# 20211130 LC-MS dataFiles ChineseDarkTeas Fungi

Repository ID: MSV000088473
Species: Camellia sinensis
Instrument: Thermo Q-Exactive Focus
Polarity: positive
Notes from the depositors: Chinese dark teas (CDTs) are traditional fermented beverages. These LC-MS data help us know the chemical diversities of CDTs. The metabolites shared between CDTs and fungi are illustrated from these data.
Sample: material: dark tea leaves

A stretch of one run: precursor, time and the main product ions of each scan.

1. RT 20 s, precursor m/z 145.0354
[122.0195, 999]; [97.0079, 154]; [100.1123, 141]; [99.0036, 66]; [78.9973, 63]; [104.0088, 49]; [60.9869, 29]; [80.9929, 25]

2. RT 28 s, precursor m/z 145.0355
[122.0196, 999]; [100.1124, 167]; [97.0079, 151]; [99.0035, 71]; [78.9973, 67]; [104.0090, 44]; [80.9930, 35]; [60.9869, 28]

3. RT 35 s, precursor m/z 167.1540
[84.9599, 999]; [167.1547, 378]; [102.9705, 240]; [120.9811, 141]; [56.9653, 69]; [143.9973, 52]; [125.9863, 28]

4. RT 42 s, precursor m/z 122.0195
[122.0195, 999]; [97.0079, 257]; [99.0035, 124]; [78.9973, 107]; [104.0087, 44]; [80.9928, 43]; [60.9868, 38]; [120.0242, 5]

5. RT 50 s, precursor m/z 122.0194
[122.0196, 999]; [97.0079, 276]; [99.0035, 137]; [78.9973, 105]; [60.9869, 47]; [104.0088, 40]; [80.9929, 36]

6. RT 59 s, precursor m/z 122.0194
[122.0195, 999]; [97.0079, 252]; [99.0035, 114]; [78.9973, 96]; [104.0087, 48]; [60.9869, 46]; [80.9927, 36]; [120.0243, 9]

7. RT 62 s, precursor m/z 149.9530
[105.9632, 999]; [122.0197, 642]; [99.0034, 348]; [132.0038, 192]; [104.0088, 119]; [80.9928, 108]; [64.9368, 57]; [97.0079, 48]; [78.9971, 48]; [131.9675, 35]; [108.9880, 31]; [82.9475, 30]; [99.1381, 28]; [57.9973, 28]; [127.8251, 26]; [58.9163, 25]

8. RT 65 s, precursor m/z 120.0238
[120.0239, 999]; [97.0078, 735]; [78.9973, 503]; [60.9868, 266]; [102.0220, 125]; [102.0131, 60]

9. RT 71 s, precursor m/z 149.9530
[122.0196, 999]; [105.9632, 964]; [99.0036, 377]; [132.0036, 219]; [80.9930, 109]; [104.0088, 106]; [97.0080, 57]; [78.9974, 52]; [60.9869, 50]; [64.9366, 48]; [126.9364, 45]; [126.9985, 44]

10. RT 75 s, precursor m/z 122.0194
[122.0195, 999]; [97.0079, 242]; [99.0035, 122]; [78.9973, 103]; [60.9869, 48]; [104.0089, 48]; [80.9929, 43]; [120.0235, 10]; [62.9825, 5]

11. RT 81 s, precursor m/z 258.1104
[104.1073, 999]; [258.1108, 646]; [125.0002, 232]; [86.0967, 198]; [140.0683, 159]; [141.0721, 139]; [60.0811, 88]; [184.0741, 62]; [98.9846, 40]

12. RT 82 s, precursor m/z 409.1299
[389.1242, 999]; [159.0235, 102]; [123.0035, 86]; [145.0078, 83]; [121.0076, 69]; [171.0236, 69]; [245.0620, 67]; [227.0508, 54]; [147.0231, 29]; [135.0035, 23]; [161.0192, 23]; [141.0140, 22]

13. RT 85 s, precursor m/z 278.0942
[202.0602, 999]; [98.9755, 151]; [187.0556, 69]; [111.0205, 58]; [110.0125, 38]; [120.0253, 35]; [258.9724, 31]; [59.9041, 26]; [54.0389, 25]

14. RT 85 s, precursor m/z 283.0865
[283.0862, 999]; [202.0598, 616]; [98.9754, 336]; [192.0473, 251]; [255.0176, 90]; [116.9861, 77]; [85.0289, 60]

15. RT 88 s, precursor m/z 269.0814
[269.0817, 999]; [121.0078, 235]; [147.0235, 109]; [135.0237, 61]; [165.0342, 36]; [251.0729, 30]; [97.0079, 29]; [207.0439, 28]; [139.0171, 27]; [145.0074, 27]; [159.0237, 25]; [69.0339, 23]; [183.0456, 21]; [267.0429, 20]; [208.0421, 17]; [193.9856, 17]; [202.1722, 17]; [85.9461, 16]

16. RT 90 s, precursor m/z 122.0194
[122.0195, 999]; [97.0078, 149]; [78.9974, 104]; [60.9868, 97]; [99.0035, 87]; [104.0088, 66]; [80.9928, 49]; [56.9652, 18]; [99.0206, 12]; [90.0153, 11]

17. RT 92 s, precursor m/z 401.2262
[258.1309, 999]; [401.2252, 553]; [166.0841, 369]; [171.0626, 164]; [144.0384, 86]; [247.1409, 82]; [286.9291, 80]; [89.9883, 73]; [141.1261, 72]; [99.9423, 70]; [110.8898, 67]; [74.0117, 65]

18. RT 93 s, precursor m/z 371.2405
[144.1021, 999]; [228.1464, 157]; [371.2400, 115]; [167.7210, 74]; [228.6041, 70]; [160.5070, 68]; [60.5453, 65]; [228.3184, 65]; [154.5681, 64]; [204.3183, 64]; [203.4435, 63]; [166.2926, 62]; [111.7085, 60]; [53.6415, 57]; [55.3279, 56]; [72.6385, 56]; [52.7177, 55]; [53.3213, 54]

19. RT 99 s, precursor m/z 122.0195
[122.0196, 999]; [97.0078, 166]; [78.9973, 142]; [60.9869, 108]; [99.0036, 106]; [80.9927, 81]; [104.0089, 67]; [88.0234, 15]; [58.9606, 12]; [62.9827, 11]

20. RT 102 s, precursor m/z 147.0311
[124.0153, 999]; [142.0258, 129]; [128.9511, 115]; [97.0079, 76]; [55.9349, 52]; [99.0035, 43]; [78.9972, 36]; [147.0313, 36]; [106.0044, 33]; [122.0195, 26]

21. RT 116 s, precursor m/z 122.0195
[122.0196, 999]; [97.0079, 242]; [99.0035, 130]; [78.9972, 102]; [104.0088, 49]; [80.9928, 45]; [60.9869, 38]; [120.0239, 10]

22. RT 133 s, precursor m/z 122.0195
[122.0195, 999]; [78.9973, 135]; [97.0079, 124]; [60.9869, 87]; [99.0035, 80]; [104.0090, 66]; [80.9929, 56]; [78.0576, 6]

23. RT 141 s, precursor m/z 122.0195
[122.0195, 999]; [97.0079, 247]; [99.0035, 112]; [78.9973, 98]; [60.9869, 48]; [104.0086, 41]; [80.9928, 38]; [62.9826, 5]

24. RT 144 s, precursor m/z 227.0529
[227.0529, 999]; [90.9769, 645]; [203.9388, 507]; [208.9437, 211]; [185.9281, 206]; [158.9644, 88]; [142.9860, 42]; [61.9114, 39]; [127.0245, 33]

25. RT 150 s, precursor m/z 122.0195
[122.0195, 999]; [97.0079, 258]; [99.0035, 134]; [78.9973, 105]; [104.0087, 43]; [60.9869, 41]; [80.9927, 37]; [120.0238, 11]; [62.9828, 5]

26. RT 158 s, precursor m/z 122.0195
[122.0196, 999]; [97.0079, 259]; [99.0036, 137]; [78.9973, 99]; [104.0088, 40]; [80.9928, 39]; [60.9868, 39]

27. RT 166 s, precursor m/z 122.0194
[122.0195, 999]; [97.0079, 244]; [99.0035, 126]; [78.9973, 101]; [104.0088, 47]; [80.9928, 45]; [60.9868, 37]; [62.9826, 6]

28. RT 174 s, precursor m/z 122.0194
[122.0195, 999]; [97.0079, 251]; [99.0035, 125]; [78.9972, 108]; [104.0087, 45]; [60.9868, 43]; [80.9928, 37]; [62.9827, 6]

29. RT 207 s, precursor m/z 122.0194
[122.0195, 999]; [97.0079, 261]; [99.0035, 129]; [78.9973, 88]; [80.9928, 45]; [104.0087, 42]; [60.9868, 41]; [120.0232, 8]

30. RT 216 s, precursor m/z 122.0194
[122.0195, 999]; [97.0079, 258]; [99.0035, 119]; [78.9972, 103]; [104.0087, 46]; [60.9869, 40]; [80.9929, 37]; [62.9827, 10]; [79.0180, 6]

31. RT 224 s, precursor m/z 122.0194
[122.0195, 999]; [97.0079, 255]; [99.0035, 128]; [78.9972, 98]; [60.9869, 42]; [80.9928, 42]; [104.0086, 38]; [120.0237, 10]; [62.9827, 5]

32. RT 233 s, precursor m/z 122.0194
[122.0195, 999]; [97.0079, 236]; [99.0035, 122]; [78.9973, 88]; [104.0086, 41]; [60.9868, 37]; [80.9928, 36]; [120.0235, 5]

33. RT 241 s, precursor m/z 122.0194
[122.0195, 999]; [97.0079, 272]; [99.0035, 139]; [78.9972, 85]; [60.9869, 43]; [80.9929, 39]; [104.0088, 38]

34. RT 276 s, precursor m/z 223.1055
[223.1054, 999]; [199.9961, 416]; [176.9812, 241]; [214.2258, 61]; [162.0681, 61]; [175.1231, 58]; [196.9277, 53]; [108.0526, 52]; [155.0956, 51]

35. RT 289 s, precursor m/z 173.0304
[150.0145, 999]; [122.0196, 793]; [99.0035, 260]; [132.0039, 215]; [114.0918, 81]; [97.0079, 63]; [104.0089, 54]; [149.9793, 46]; [80.9930, 45]; [131.1185, 40]; [72.0810, 39]

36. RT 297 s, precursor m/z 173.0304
[150.0145, 999]; [122.0195, 761]; [99.0035, 265]; [132.0039, 246]; [97.0078, 71]; [104.0087, 68]; [80.9929, 49]; [149.9785, 40]; [108.9882, 35]; [126.9984, 33]; [78.9972, 21]; [148.9773, 21]

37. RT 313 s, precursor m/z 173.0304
[150.0145, 999]; [122.0195, 815]; [99.0035, 315]; [132.0038, 236]; [80.9931, 74]; [97.0078, 58]; [104.0090, 52]; [126.9985, 32]

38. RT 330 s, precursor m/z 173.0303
[150.0145, 999]; [122.0195, 768]; [99.0035, 320]; [132.0038, 212]; [97.0077, 66]; [104.0086, 65]; [80.9929, 58]; [149.9800, 32]; [126.9982, 29]

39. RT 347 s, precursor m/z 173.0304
[150.0145, 999]; [122.0195, 773]; [99.0035, 288]; [132.0037, 218]; [80.9929, 62]; [97.0079, 62]; [104.0089, 48]; [126.9983, 40]

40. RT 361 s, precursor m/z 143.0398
[79.0181, 999]; [120.0239, 722]; [70.0128, 347]; [88.0233, 302]; [56.9652, 281]; [114.1155, 240]; [78.9973, 213]; [97.0077, 204]; [61.0078, 53]; [102.0132, 51]; [60.9870, 50]; [100.1122, 48]; [85.0763, 44]; [102.0222, 30]

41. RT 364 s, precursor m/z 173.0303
[150.0145, 999]; [122.0195, 714]; [99.0035, 253]; [132.0038, 190]; [97.0079, 65]; [104.0086, 64]; [80.9928, 62]; [78.9972, 36]; [149.9794, 30]; [126.9985, 30]; [108.9879, 27]; [173.0302, 26]

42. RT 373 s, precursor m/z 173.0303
[150.0145, 999]; [122.0195, 765]; [99.0035, 301]; [132.0038, 237]; [104.0088, 59]; [80.9929, 58]; [97.0078, 50]; [126.9983, 39]; [149.9786, 29]

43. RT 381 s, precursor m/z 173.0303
[150.0145, 999]; [122.0196, 736]; [99.0036, 299]; [132.0039, 231]; [97.0080, 68]; [104.0088, 60]; [80.9929, 50]; [173.0305, 41]; [126.9986, 30]; [149.9789, 28]; [108.9883, 26]

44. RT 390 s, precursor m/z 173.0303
[150.0145, 999]; [122.0195, 690]; [99.0036, 288]; [132.0039, 214]; [80.9928, 66]; [97.0079, 62]; [104.0087, 55]; [126.9985, 39]; [173.0307, 36]; [108.9875, 24]

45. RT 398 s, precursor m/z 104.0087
[60.9581, 999]; [81.0147, 479]; [97.0080, 443]; [99.0035, 213]; [72.0092, 120]; [90.0199, 77]; [58.0655, 54]; [60.0813, 40]; [61.0397, 38]; [59.0308, 26]

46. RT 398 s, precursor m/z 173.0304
[150.0146, 999]; [122.0194, 681]; [132.0039, 274]; [99.0037, 240]; [104.0092, 132]; [80.9930, 119]; [117.0963, 31]; [104.0201, 30]

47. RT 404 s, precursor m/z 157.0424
[120.0766, 999]; [157.0428, 875]; [119.0689, 385]; [92.0581, 77]; [56.9653, 36]; [91.0542, 30]

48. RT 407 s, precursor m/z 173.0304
[150.0146, 999]; [122.0196, 584]; [99.0036, 235]; [132.0036, 195]; [104.0091, 188]; [80.9928, 127]; [60.9869, 34]; [140.0305, 33]; [71.9205, 31]

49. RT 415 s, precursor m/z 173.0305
[150.0145, 999]; [122.0196, 740]; [99.0035, 301]; [132.0039, 247]; [104.0089, 61]; [97.0081, 50]; [126.9983, 34]; [80.9931, 33]; [173.0305, 33]; [108.9878, 25]

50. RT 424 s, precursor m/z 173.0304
[150.0145, 999]; [122.0196, 772]; [99.0036, 280]; [132.0038, 229]; [80.9929, 63]; [104.0088, 58]; [97.0078, 58]; [173.0306, 39]; [126.9983, 35]; [149.9787, 30]; [100.1120, 25]

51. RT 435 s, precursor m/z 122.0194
[122.0196, 999]; [79.0180, 268]; [56.9653, 202]; [97.0079, 133]; [78.9972, 123]; [60.9868, 118]; [88.0234, 95]; [99.0035, 95]; [70.0129, 48]; [80.9929, 32]

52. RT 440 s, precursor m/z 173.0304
[150.0145, 999]; [122.0195, 807]; [99.0035, 254]; [132.0039, 238]; [104.0088, 61]; [97.0079, 59]; [80.9928, 50]; [173.0303, 33]; [108.9880, 30]; [126.9985, 30]

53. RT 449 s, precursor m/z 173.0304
[150.0145, 999]; [122.0195, 825]; [99.0035, 302]; [132.0038, 248]; [104.0088, 79]; [80.9927, 66]; [97.0080, 50]; [126.9986, 36]; [173.0307, 33]; [78.9973, 29]

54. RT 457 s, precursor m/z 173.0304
[150.0145, 999]; [122.0195, 747]; [99.0036, 275]; [132.0037, 202]; [104.0088, 70]; [80.9929, 70]; [97.0080, 54]; [126.9984, 32]; [173.0302, 28]; [148.9770, 27]; [149.9811, 22]

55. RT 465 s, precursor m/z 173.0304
[150.0145, 999]; [122.0195, 744]; [99.0035, 278]; [132.0039, 212]; [104.0089, 67]; [97.0079, 64]; [80.9930, 40]; [126.9984, 30]; [173.0306, 30]; [78.9972, 28]

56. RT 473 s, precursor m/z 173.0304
[150.0146, 999]; [122.0196, 731]; [99.0035, 281]; [132.0039, 233]; [104.0087, 75]; [97.0080, 55]; [80.9928, 53]; [126.9983, 39]; [173.0304, 27]; [78.9972, 25]

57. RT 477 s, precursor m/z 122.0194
[122.0195, 999]; [79.0181, 326]; [97.0079, 294]; [56.9653, 216]; [88.0234, 145]; [99.0034, 144]; [70.0128, 108]; [78.9974, 99]; [80.9930, 41]; [60.9869, 41]; [104.0090, 28]; [58.9608, 12]; [120.0239, 11]

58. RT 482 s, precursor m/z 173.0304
[150.0145, 999]; [122.0195, 743]; [99.0035, 284]; [132.0038, 217]; [97.0078, 72]; [104.0091, 65]; [80.9928, 52]; [126.9983, 37]; [149.9789, 35]; [78.9973, 31]; [173.0308, 31]; [108.9877, 25]

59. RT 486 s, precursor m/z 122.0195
[122.0195, 999]; [79.0181, 431]; [97.0079, 346]; [56.9653, 256]; [70.0128, 163]; [99.0035, 156]; [88.0234, 144]; [78.9973, 84]; [104.0089, 38]; [80.9931, 35]; [60.9870, 25]; [61.0077, 13]; [62.9826, 11]; [120.0241, 11]; [84.9598, 11]

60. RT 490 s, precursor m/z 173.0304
[150.0146, 999]; [122.0196, 790]; [132.0038, 302]; [80.9928, 200]; [104.0089, 198]; [99.0035, 194]; [108.9873, 41]; [171.1219, 38]; [162.0650, 33]; [54.0590, 27]
